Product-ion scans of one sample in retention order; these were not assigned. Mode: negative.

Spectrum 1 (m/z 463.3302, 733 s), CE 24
[59.013,100];[61.987,50];[92.077,16];[123.000,7];[193.868,8];[203.992,8];[311.171,10];[461.340,18].

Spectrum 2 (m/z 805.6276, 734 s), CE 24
[159.193,15];[277.980,16];[306.317,16];[627.519,100];[628.523,51];[759.620,43];[760.621,34];[786.147,18].

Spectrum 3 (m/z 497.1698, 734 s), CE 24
[61.987,32];[63.971,15];[77.000,17];[92.073,28];[146.966,19];[171.983,30];[215.256,17];[227.192,20];[234.923,17];[289.354,19];[295.703,18];[497.168,100].

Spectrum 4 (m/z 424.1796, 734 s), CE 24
[52.966,6];[61.987,37];[83.049,12];[92.074,23];[146.965,13];[316.125,9];[339.201,100];[340.203,24];[424.175,10].

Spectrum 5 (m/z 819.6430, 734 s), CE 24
[88.096,14];[103.942,13];[172.795,14];[205.196,15];[219.109,16];[574.565,18];[627.523,100];[628.522,47];[637.993,16];[759.622,25];[760.626,28].

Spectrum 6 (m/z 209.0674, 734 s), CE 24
[61.987,100];[76.969,21];[92.072,25];[92.077,20];[119.962,52];[127.000,18];[163.953,14];[164.895,19];[177.860,17];[207.013,37];[209.066,96].

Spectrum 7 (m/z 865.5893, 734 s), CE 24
[92.076,63];[209.892,40];[415.333,38];[447.226,45];[819.583,64];[820.586,100].

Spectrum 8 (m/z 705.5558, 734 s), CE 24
[50.902,28];[61.987,69];[129.880,38];[473.069,54];[645.532,100];[646.540,67].

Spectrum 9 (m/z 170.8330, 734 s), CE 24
[59.012,13];[61.987,25];[89.023,5];[125.892,32];[127.075,3];[127.112,9];[134.865,7];[168.836,31];[168.989,8];[170.833,100].

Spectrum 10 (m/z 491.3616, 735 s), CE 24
[50.095,49];[69.687,53];[72.692,52];[81.130,58];[90.145,62];[92.264,67];[116.422,69];[146.965,93];[157.410,67];[311.168,96];[331.268,100].

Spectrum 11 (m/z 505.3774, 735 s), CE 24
[59.013,100];[445.354,8];[459.328,10];[460.331,4].

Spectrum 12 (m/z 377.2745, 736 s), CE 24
[50.714,64];[55.429,63];[66.249,91];[66.410,67];[67.655,75];[71.506,60];[83.712,79];[84.978,73];[92.075,100];[132.719,79];[138.787,75];[206.305,90];[291.606,88];[315.784,91];[355.513,77].

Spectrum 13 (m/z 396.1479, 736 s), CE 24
[61.987,33];[259.079,6];[288.309,6];[311.169,100];[312.172,27];[326.191,10];[339.200,19];[343.230,7];[372.046,6];[396.150,12].

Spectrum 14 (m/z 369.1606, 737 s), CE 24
[61.987,51];[76.043,19];[97.949,19];[123.985,23];[139.993,26];[148.829,23];[246.955,29];[283.313,25];[311.170,100].

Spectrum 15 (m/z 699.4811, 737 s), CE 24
[61.987,100];[82.896,5];[140.096,6];[146.965,6];[505.322,8];[506.321,17];[584.372,7];[633.261,7];[699.483,51].

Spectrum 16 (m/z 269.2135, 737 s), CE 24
[51.894,10];[58.947,10];[59.013,100];[59.891,11];[61.987,12];[88.065,12];[107.997,12];[237.871,16];[267.234,31];[269.216,97].

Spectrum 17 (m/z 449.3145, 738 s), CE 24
[61.987,100];[68.474,57];[70.586,55];[128.887,62];[140.382,74];[166.772,69];[401.005,70].

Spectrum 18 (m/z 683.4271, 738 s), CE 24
[92.076,19];[145.862,12];[226.937,14];[407.146,17];[505.322,100];[506.322,44];[637.421,26].

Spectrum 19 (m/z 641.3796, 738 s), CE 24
[61.987,41];[62.948,22];[62.978,21];[83.049,23];[92.071,30];[92.076,60];[216.955,25];[332.780,27];[354.192,32];[364.420,28];[372.052,26];[463.273,100];[489.297,34];[505.322,75];[544.806,28].

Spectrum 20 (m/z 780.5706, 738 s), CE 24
[61.987,100];[75.884,8];[103.950,9];[264.817,9];[274.824,9];[713.119,9];[767.050,10].

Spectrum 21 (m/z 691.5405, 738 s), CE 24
[92.074,89];[284.737,39];[362.055,37];[401.999,39];[522.104,42];[645.532,100].

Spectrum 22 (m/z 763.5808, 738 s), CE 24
[61.910,10];[61.987,100];[135.977,12];[208.757,11];[543.086,14];[587.757,16];[627.523,30];[628.522,18];[716.253,14];[718.568,16].

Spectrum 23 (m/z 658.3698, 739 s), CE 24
[61.987,100];[92.077,5];[137.035,7];[146.966,7];[532.380,7];[625.837,8].

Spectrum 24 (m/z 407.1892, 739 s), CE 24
[61.987,15];[85.078,12];[92.076,14];[173.951,11];[325.185,81];[339.201,100];[340.206,23];[352.689,12].

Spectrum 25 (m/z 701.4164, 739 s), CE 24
[61.987,100];[92.076,8];[149.101,5];[222.104,4];[255.234,13];[531.499,5];[635.452,6];[655.331,5];[699.479,13].

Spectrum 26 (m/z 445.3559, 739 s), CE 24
[53.896,30];[61.987,40];[71.914,25];[92.076,64];[129.045,34];[142.819,29];[325.187,66];[363.340,34];[445.356,100].

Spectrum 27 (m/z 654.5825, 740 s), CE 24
[59.012,17];[61.987,100];[67.915,17];[71.045,14];[78.999,15];[92.072,31];[92.077,18];[118.991,16];[125.886,16];[146.965,18];[153.121,16];[278.020,15];[342.879,17];[352.281,17];[425.254,20];[463.272,17];[505.328,27].

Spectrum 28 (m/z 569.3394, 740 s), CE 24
[61.987,36];[92.073,70];[102.042,21];[121.029,31];[135.060,20];[141.025,21];[153.027,22];[204.124,22];[391.237,100];[392.238,43];[523.329,34].

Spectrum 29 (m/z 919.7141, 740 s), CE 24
[92.075,31];[158.975,30];[203.964,22];[267.219,27];[277.747,28];[453.291,24];[521.018,35];[674.164,29];[741.607,100];[742.614,57];[772.833,33].

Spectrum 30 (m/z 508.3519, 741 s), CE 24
[59.013,56];[61.987,100];[92.075,9];[146.965,6];[149.810,5];[443.983,6].

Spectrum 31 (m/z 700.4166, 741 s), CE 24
[61.987,100];[62.978,3];[146.965,4];[255.232,6];[372.890,4];[415.478,4];[457.755,4].

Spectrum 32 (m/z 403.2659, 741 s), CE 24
[57.001,11];[61.987,61];[92.076,14];[138.114,14];[269.035,27];[312.730,15];[403.264,100].

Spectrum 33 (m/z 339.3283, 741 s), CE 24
[61.987,10];[78.902,2];[92.074,5];[127.931,2];[183.012,5];[255.234,3];[286.851,3];[339.328,100].

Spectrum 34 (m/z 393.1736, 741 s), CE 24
[59.013,100];[60.016,5];[61.987,12];[311.170,16];[312.176,4];[325.185,23].

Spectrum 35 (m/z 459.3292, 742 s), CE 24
[51.037,5];[54.961,2];[147.093,3];[267.034,2];[428.070,3];[442.759,3];[459.328,100].

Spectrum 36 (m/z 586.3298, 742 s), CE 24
[61.987,100];[92.075,8];[118.133,8];[146.965,7];[177.053,7];[229.020,8];[261.190,8];[418.213,8];[450.942,9].

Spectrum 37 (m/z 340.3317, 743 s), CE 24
[51.003,10];[59.012,40];[61.987,42];[92.075,22];[183.012,25];[321.660,12];[340.331,100].

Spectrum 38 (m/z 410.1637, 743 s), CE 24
[53.030,5];[61.987,16];[74.946,5];[92.077,13];[146.966,7];[325.185,100];[326.189,25];[340.201,7];[410.160,8].

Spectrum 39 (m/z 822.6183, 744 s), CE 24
[58.570,3];[61.987,100];[155.574,4];[165.767,4];[167.261,4];[189.669,4];[262.484,3];[336.641,4];[346.515,4];[493.963,4];[630.539,4].

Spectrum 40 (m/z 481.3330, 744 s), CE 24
[61.987,100];[92.075,38];[146.965,88];[212.095,31];[241.105,30];[309.210,30];[323.233,35];[382.676,35].

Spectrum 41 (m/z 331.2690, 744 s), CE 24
[61.987,44];[92.072,42];[112.984,25];[114.126,29];[263.279,28];[331.269,100].

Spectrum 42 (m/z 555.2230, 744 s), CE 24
[54.903,17];[61.987,50];[71.006,22];[116.927,30];[189.934,26];[248.163,25];[497.169,100];[498.169,35].

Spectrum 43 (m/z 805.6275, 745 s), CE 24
[85.994,13];[92.074,21];[224.060,15];[225.912,15];[334.949,15];[527.994,15];[558.909,17];[627.521,100];[628.525,59];[720.062,17];[759.617,30];[760.625,35].

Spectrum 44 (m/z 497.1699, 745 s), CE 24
[50.938,10];[61.987,20];[74.089,14];[92.075,25];[117.003,14];[140.029,14];[146.965,18];[165.109,16];[171.983,36];[497.167,100].

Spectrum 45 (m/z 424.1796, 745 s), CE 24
[56.976,9];[61.987,36];[83.049,9];[92.072,16];[92.077,21];[146.966,11];[325.186,9];[339.200,100];[340.204,35].

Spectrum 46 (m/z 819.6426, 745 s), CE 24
[59.983,11];[64.889,12];[281.248,17];[285.254,15];[324.175,17];[627.523,100];[628.525,53];[738.121,17];[759.617,38].

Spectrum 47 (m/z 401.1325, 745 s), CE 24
[61.987,31];[92.073,46];[92.078,30];[93.882,21];[94.018,20];[146.965,46];[269.033,100];[324.054,19];[346.997,21].

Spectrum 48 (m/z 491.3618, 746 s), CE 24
[61.987,100];[73.011,59];[97.002,62];[146.966,67];[208.980,74];[257.815,78].

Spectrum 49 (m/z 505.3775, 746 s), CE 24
[59.013,100];[92.074,3];[445.355,6];[459.329,12].

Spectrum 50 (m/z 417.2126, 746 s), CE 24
[59.013,24];[61.987,24];[69.054,16];[173.141,21];[417.210,100].

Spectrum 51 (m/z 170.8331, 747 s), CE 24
[59.012,13];[61.987,21];[89.023,4];[121.910,3];[125.096,4];[125.891,24];[127.112,7];[134.864,4];[168.836,27];[168.990,5];[169.123,3];[170.833,100].

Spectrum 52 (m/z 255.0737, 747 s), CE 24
[231.084,36];[253.218,100].

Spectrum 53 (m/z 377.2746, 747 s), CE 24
[51.198,61];[53.356,70];[61.987,83];[63.559,70];[66.049,65];[92.074,100];[120.234,80];[132.812,82].

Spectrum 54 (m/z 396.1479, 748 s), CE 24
[61.987,30];[75.978,5];[76.102,5];[212.154,6];[259.779,6];[262.942,6];[284.096,6];[311.169,100];[312.172,30];[339.202,13].

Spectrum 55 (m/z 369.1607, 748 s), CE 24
[61.987,94];[72.913,20];[290.842,28];[311.170,100];[312.179,26].

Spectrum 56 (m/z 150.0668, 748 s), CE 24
[61.987,54];[62.984,29];[63.991,42];[65.013,74];[65.997,49];[66.034,29];[83.024,100];[90.922,33];[91.930,32];[92.024,32];[108.899,25];[126.111,23];[136.016,53];[142.895,22];[150.066,52].

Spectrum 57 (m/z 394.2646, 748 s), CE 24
[59.013,100];[61.987,43];[71.981,8];[144.887,7];[311.170,62];[312.173,11];[325.185,78];[326.188,16].

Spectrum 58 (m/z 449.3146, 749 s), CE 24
[61.987,60];[78.060,63];[92.072,79];[92.077,95];[117.100,51];[146.965,100];[162.018,55];[194.935,51];[214.266,53];[280.790,60];[323.087,62];[357.441,54];[385.432,55].

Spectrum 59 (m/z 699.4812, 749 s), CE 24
[59.950,6];[61.987,99];[68.941,7];[75.005,8];[92.075,21];[155.069,7];[505.323,10];[506.325,13];[545.747,8];[699.479,100].

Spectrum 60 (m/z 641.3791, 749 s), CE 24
[61.987,38];[92.071,42];[92.076,45];[463.275,100];[505.321,88];[506.325,43];[595.375,36];[624.677,30].

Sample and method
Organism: Homo sapiens
Instrument: Thermo Q Exactive Orbitrap
Run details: genotype: IFITM3 overexpression; material: cultured cells; strain: K562; group: K562 Oe-IFITM3; chromatography: Reversed phase; ACQUITY UPLC HSS T3 (150 x 2.1mm,1.8um)
Data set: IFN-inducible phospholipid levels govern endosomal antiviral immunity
